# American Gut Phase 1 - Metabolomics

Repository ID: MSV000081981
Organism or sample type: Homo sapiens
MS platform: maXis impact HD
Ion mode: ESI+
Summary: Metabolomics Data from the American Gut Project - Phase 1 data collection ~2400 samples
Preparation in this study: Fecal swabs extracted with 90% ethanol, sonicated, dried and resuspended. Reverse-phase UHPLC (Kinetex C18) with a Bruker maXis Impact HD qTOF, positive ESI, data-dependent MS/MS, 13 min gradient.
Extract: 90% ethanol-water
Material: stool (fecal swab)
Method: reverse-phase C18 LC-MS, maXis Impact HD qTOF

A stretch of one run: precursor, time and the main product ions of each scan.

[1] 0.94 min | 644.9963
strong (>30%): 115.0373 225.0616 251.1989 332.9870 387.2274 402.0993 506.9276 518.8990 553.9216 559.7388 562.6927 567.0430 567.3640 622.0333 635.2958 636.6907

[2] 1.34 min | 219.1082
strong (>30%): 158.9073 203.9396 217.1061
medium (5-30%): 131.0039 146.0817 162.0051 162.9728 194.9467 201.9628 212.9585 215.0191 219.1044

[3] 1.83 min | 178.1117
strong (>30%): 106.9933 118.0766 119.0507 119.1570 120.0496 158.9643
medium (5-30%): 91.0556 114.9705 149.0105 172.9838

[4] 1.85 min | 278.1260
strong (>30%): 259.1194 260.1123
medium (5-30%): 83.0216 125.0304 131.0004 172.9108 173.9381 188.9116 197.0363 213.9155 217.0480 231.9406 234.9190 256.9129 261.9645 272.9536 275.8379 278.1247

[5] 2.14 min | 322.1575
strong (>30%): 303.1401 322.1565
medium (5-30%): 304.1440
weak (<5%): 230.8728 289.0585 301.2312 320.1038

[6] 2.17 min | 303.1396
strong (>30%): 303.1391
medium (5-30%): 203.0358 205.0377 215.0594 216.0285 238.8801 239.0963 276.0230 279.0797 279.9807 282.0359 285.1828
weak (<5%): 273.1021

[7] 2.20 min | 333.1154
strong (>30%): 333.1179
medium (5-30%): 185.1725 187.0611 195.1214 197.1333 218.1122 228.2101 231.0863 236.9899 238.1715 239.2367 248.0268 272.9183 274.8969 275.0986 289.0902 290.0614 291.9970 292.9184 303.8878 311.0260 312.9389 314.1070 314.1877 317.1229 331.1346 331.2177

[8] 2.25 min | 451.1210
strong (>30%): 451.1234
medium (5-30%): 225.0327 251.0696 266.1426 284.3046 304.8500 314.8622 329.3573 331.1725 332.2166 377.8766 408.8620 410.1134 449.0912
weak (<5%): 81.0661 193.1187 274.8904 299.0119 372.1671 410.0327 424.4942 441.2053

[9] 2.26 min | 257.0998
strong (>30%): 257.1006
medium (5-30%): 117.9946 133.0829 232.9360 239.1461 241.0738 244.0519

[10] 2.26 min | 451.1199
strong (>30%): 451.1237
medium (5-30%): 221.0692 229.0729 331.1737 332.1646 338.1431 400.1609
weak (<5%): 177.9357 232.1596 239.0899 244.8974 288.0989 301.0319 322.1126 336.9904 355.2001 389.1189 411.0371 423.0467 423.1163 449.1276 449.2229

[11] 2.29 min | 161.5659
strong (>30%): 117.0384 126.0452 139.0527 148.0570
medium (5-30%): 89.0614 100.9905 102.9621 108.9489 113.0417 115.0481 117.9822 121.0352 125.9273 127.0165 128.0381 135.0476 145.0202

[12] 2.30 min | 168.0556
strong (>30%): 168.0551
medium (5-30%): 84.9603 97.1010 126.0416 139.0527 148.0579 149.0273 156.0433
weak (<5%): 102.0138 102.9685

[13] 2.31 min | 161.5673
strong (>30%): 126.0432 139.0513 148.0581
medium (5-30%): 89.0589 100.9914 117.0362 119.0002 135.0472 135.0845 139.1643 155.9713

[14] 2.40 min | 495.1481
strong (>30%): 495.1484
medium (5-30%): 375.1980
weak (<5%): 87.0447 121.1043 142.9378 149.0204 151.0333 165.0142 173.1554 187.1456 195.0647 195.0848 199.0920 245.1282 274.0776 279.1199 325.3745 338.0747 374.7391 375.1465 393.2049 407.2055 417.2386 424.9159 447.9803 448.0550 493.1761 493.2157

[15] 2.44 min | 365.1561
strong (>30%): 363.1622 365.1567

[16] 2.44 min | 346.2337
strong (>30%): 89.0594 133.0856 327.2011
medium (5-30%): 134.0887 177.1115 328.2046 329.2074 344.2280
weak (<5%): 221.1387 283.1743

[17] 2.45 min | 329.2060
strong (>30%): 89.0591 133.0858 177.1117 327.2007
medium (5-30%): 90.0629 134.0879 221.1379 239.1488 283.1737
weak (<5%): 87.0436 178.1141 329.2048

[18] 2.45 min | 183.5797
strong (>30%): 161.0629
medium (5-30%): 91.0214 113.9604 115.9767 126.0447 131.9754 135.0508 136.9521 137.0711 139.0501 145.0217 148.0535 159.9678 181.0405
weak (<5%): 141.9604 160.9865

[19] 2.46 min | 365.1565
strong (>30%): 363.1629 365.1576
medium (5-30%): 305.1565

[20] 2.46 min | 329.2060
strong (>30%): 89.0594 133.0854 177.1119 327.2008
medium (5-30%): 134.0893 221.1369 239.1496 283.1728
weak (<5%): 87.0440 90.0626 178.1169

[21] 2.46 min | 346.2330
strong (>30%): 89.0592 133.0854 327.2012
medium (5-30%): 177.1115 283.1766 328.2029 329.2084 344.2275
weak (<5%): 134.0883 239.1494

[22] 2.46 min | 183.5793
strong (>30%): 126.0443 139.0515 148.0563 161.0647 163.0257
medium (5-30%): 90.9479 113.9613 115.9545 117.0383 117.9809 118.9999 124.9897 135.0521 141.9585 143.0003 143.9965 159.9680 161.0273 162.0673 164.0309 169.0620 177.9751 179.0220 181.0357

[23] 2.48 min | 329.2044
strong (>30%): 89.0595 133.0854 327.2003
medium (5-30%): 134.0896 177.1109 178.1133 221.1362 283.1653 329.2051
weak (<5%): 222.1378 239.1488

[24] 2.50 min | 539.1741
strong (>30%): 539.1767
medium (5-30%): 419.2252 437.2375 459.2258
weak (<5%): 84.0463 142.9318 195.0619 199.1565 214.1227 222.0741 244.1229 259.0393 265.1028 335.9634 352.1945 353.1682 363.0406 404.1887 420.2341 426.9021 435.0418 438.2266 495.2062 525.1144 526.2778 528.6909 529.8312 537.2003

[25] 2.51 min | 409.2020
strong (>30%): 409.2014
medium (5-30%): 109.0318 137.0215 182.0385 193.1035 202.0095 264.9540 276.8622 348.9734 383.9533 387.0194 391.1933 392.1452 392.1943 396.9813 407.1848
weak (<5%): 193.0017 224.0672 326.8838 334.0745

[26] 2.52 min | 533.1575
strong (>30%): 437.2381
medium (5-30%): 277.0962 438.2370 453.2018 533.1588
weak (<5%): 225.0419 233.0678 321.1249 344.1858 403.0222 438.0592 439.2481 451.2118 454.2245 531.2053

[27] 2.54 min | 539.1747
strong (>30%): 539.1746
medium (5-30%): 523.2463 537.1566
weak (<5%): 129.0693 168.9324 184.1597 199.0381 225.0477 243.1189 292.9843 325.0199 337.2109 364.0836 375.2075 402.0344 407.1957 415.4439 419.2194 438.3887 441.2037 441.2430 446.3606 451.1268 452.3286 460.3167 492.8376 497.1122 512.5668

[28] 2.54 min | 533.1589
strong (>30%): 437.2328 533.1572
medium (5-30%): 145.0145 208.0513 216.0054 233.0694 251.0804 365.1526 374.7648 396.9934 409.1664 419.1342 438.1992 438.2372 451.2036 452.2127 453.2005 454.2090 455.2020 463.8532 465.0544 506.8940 519.2147 531.1874 531.3335
weak (<5%): 188.9244 329.0866 340.2326

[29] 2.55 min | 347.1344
strong (>30%): 347.1297
medium (5-30%): 138.1013 178.9989 190.0514 199.1071 214.9469 220.0162 225.9843 233.0094 241.0260 245.0300 259.0806 289.0706 323.0424 328.2082
weak (<5%): 125.0206

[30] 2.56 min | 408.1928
strong (>30%): 408.1927
medium (5-30%): 305.1586 363.1582
weak (<5%): 121.1007 124.0845 149.0648 177.0596 191.0056 215.0904 264.9413 274.1584 319.1283 321.1256 343.1069 349.1837 357.2269 364.7464 370.0485 375.1476 377.2415 391.2080
